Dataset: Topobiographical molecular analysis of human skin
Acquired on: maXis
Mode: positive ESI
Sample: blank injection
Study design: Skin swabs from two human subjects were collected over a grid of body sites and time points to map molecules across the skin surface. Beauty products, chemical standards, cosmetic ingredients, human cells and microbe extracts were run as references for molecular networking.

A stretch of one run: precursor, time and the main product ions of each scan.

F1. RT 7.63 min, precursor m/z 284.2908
125.0904;8|126.9681;9|163.1418;8|176.8940;7|191.1805;9|197.9213;8|198.1873;7|198.2153;9|243.8818;8|261.9095;9|265.2434;14|280.8974;9|282.2812;29|284.2929;100

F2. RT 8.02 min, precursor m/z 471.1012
157.0796;8|172.1124;9|173.0452;10|173.1158;9|266.1365;8|268.0229;10|270.0149;8|279.0006;8|286.0290;8|288.0187;9|315.3823;8|420.3425;8|426.1075;9|471.1002;100

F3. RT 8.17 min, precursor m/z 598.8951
123.9430;18|281.0441;21|297.1151;17|386.0531;19|444.3506;22|544.4760;18|554.7337;17|577.5611;21|585.8885;19|595.9050;33|596.4132;21|596.5984;19|596.7411;23|598.8976;100

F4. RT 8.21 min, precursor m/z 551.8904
177.1056;76|188.0965;79|285.8491;95|285.9466;76|359.3000;69|373.1037;71|407.3672;84|437.2478;77|458.3572;81|466.2727;79|481.2680;100|492.7894;77|543.3754;98|543.8771;76

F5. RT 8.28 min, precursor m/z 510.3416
144.0745;14|190.1122;17|203.0550;14|255.3019;12|265.9678;11|371.1643;11|373.2089;13|442.8174;12|450.7755;11|466.2040;12|499.3520;14|500.3726;14|507.8701;16|510.3438;100

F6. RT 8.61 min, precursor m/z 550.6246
195.0915;8|257.1164;7|268.9635;8|330.9482;7|360.3148;10|371.0972;7|385.1821;15|413.2692;7|505.3006;8|527.9930;7|539.4800;12|546.3431;7|548.4836;7|550.6242;100

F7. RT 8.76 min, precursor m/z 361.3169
134.9977;69|161.0275;85|211.2009;66|310.2815;61|331.1906;64|345.1872;85|359.2284;84|359.2623;100|359.3528;68

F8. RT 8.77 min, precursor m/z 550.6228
219.1006;11|261.2275;8|295.0958;7|358.1398;7|361.3235;7|369.7957;10|385.1821;8|422.4205;8|462.3642;10|484.9794;8|527.9839;7|547.4687;7|548.2322;7|550.6241;100

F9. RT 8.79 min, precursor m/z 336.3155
114.0936;10|128.1046;13|131.0067;9|139.1517;16|198.1876;11|240.2291;15|254.2447;18|282.2813;22|303.3010;61|304.3040;16|319.2986;11|320.8022;9|321.3138;100|322.3152;20

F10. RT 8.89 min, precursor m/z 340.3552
114.0862;13|121.1014;12|149.1333;12|153.1264;10|198.1784;9|212.1956;12|226.2105;10|233.2240;8|303.3023;18|304.3072;16|321.3120;18|322.3145;16|338.3402;34|340.3551;100

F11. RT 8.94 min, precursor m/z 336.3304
149.1240;16|198.1857;29|205.1964;17|212.2037;19|221.2253;27|237.2198;18|240.2310;21|241.0226;14|241.2233;15|282.2809;33|303.3019;58|304.3079;20|321.3145;100|322.3183;56

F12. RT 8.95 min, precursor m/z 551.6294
210.1069;9|298.3381;7|311.1194;8|412.2065;9|413.2691;8|424.7618;7|439.2170;7|442.3864;9|486.9655;7|537.0114;7|548.4230;10|548.6187;7|549.4669;7|551.6292;100
